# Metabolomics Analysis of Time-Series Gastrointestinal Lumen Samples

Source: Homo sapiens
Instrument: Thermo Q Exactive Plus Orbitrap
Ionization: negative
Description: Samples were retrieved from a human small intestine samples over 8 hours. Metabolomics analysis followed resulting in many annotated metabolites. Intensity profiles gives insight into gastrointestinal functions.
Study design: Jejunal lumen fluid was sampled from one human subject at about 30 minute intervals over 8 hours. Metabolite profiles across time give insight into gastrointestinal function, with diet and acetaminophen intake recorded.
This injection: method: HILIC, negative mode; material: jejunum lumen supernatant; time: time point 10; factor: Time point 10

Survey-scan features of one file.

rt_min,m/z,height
9.70,416.1525,9.2e4
9.71,320.1088,2.6e5
9.71,191.1014,1.4e5
9.71,260.0879,1.1e5
9.72,89.0228,4.3e5
9.72,133.0936,2.1e5
9.72,258.0376,1.0e5
9.73,404.1409,1.5e5
9.74,499.1291,1.9e5
9.74,201.0503,2.0e5
9.74,219.0610,1.8e5
9.76,112.9840,3.9e5
9.77,371.1182,4.3e5
9.77,327.0922,8.9e4
9.78,216.1342,8.8e4
9.78,333.1043,8.5e4
9.78,241.0932,1.2e5
9.79,665.2133,1.3e5
9.80,711.2190,1.7e5
9.80,149.0440,1.7e5
9.80,503.1604,6.7e5
9.80,695.2238,3.2e5
9.81,246.1449,2.6e5
9.82,146.9218,1.7e5
9.83,341.1077,3.8e5
9.83,102.9319,1.0e5
9.83,191.0038,9.9e4
9.83,377.0845,1.4e5
9.84,211.0825,1.9e5
9.84,102.9319,1.2e5
9.84,146.9218,2.4e5
9.84,192.9274,1.8e5
9.84,282.1198,1.3e5
9.85,317.1455,4.0e5
9.85,148.9173,9.2e4
9.86,362.1306,1.2e5
9.87,297.0573,1.3e5
9.87,665.2131,1.3e5
9.87,191.1033,1.3e5
9.88,711.2189,2.0e5
